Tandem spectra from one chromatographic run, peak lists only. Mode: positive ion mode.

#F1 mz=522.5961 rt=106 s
[86.1013 10], [98.0711 11], [104.1036 12], [105.1090 9], [158.0046 11], [184.0717 23], [254.0496 9], [265.1342 10], [277.0972 12], [284.3112 11], [341.3103 10], [424.0870 11], [426.3950 9], [522.5939 100]

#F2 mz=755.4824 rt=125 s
[86.1002 7], [105.0783 6], [153.0636 6], [184.0740 100], [301.8460 6], [303.0837 6], [514.4578 9], [571.4653 7], [612.5346 8], [614.4401 8], [638.4457 24], [639.4420 8], [697.5219 23], [698.5288 15]

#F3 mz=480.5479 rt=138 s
[90.9763 15], [134.0156 18], [172.2058 17], [184.8882 36], [198.0255 17], [224.0563 15], [224.1248 17], [252.9540 15], [310.3246 18], [314.1112 18], [337.1155 20], [341.3079 15], [349.1791 21], [480.5472 100]

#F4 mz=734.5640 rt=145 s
[96.9325 11], [116.1346 10], [161.1308 9], [184.0740 100], [185.0718 9], [196.8636 13], [226.9491 9], [243.8589 10], [256.9567 9], [382.9644 9], [393.8715 8], [549.4978 9], [556.4021 9], [731.5714 9]

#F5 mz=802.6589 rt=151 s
[101.8492 9], [181.1550 8], [184.0732 100], [185.0739 9], [195.0061 11], [218.9132 9], [242.9813 8], [260.8143 9], [337.1379 9], [342.3300 10], [344.7065 9], [542.7108 10], [559.4968 8], [560.9319 8]

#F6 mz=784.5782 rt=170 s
[146.9778 24], [184.0735 100], [190.0181 17], [210.9297 17], [233.0298 18], [261.0133 25], [287.1975 16], [340.8676 18], [343.0143 18], [421.2257 16], [540.4976 17], [597.3868 16], [723.5637 17], [784.5671 23]

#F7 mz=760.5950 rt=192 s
[146.9866 11], [177.0979 11], [184.0730 100], [185.0809 11], [186.0830 11], [216.9201 12], [258.9623 11], [274.9670 11], [339.1489 12], [358.9915 12], [482.9002 13], [531.2963 11], [672.4465 11], [705.4842 13]

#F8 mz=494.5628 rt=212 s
[100.0734 3], [116.1068 3], [166.1583 3], [184.8893 3], [242.2493 4], [242.3001 3], [251.0135 3], [256.2618 3], [257.2724 3], [270.2831 5], [270.3080 4], [451.7644 3], [452.4927 4], [494.5616 100]

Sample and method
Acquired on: maXis
Method: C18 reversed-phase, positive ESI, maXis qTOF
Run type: blank
Study: Cross Sectional CF Sputum Samples
Repository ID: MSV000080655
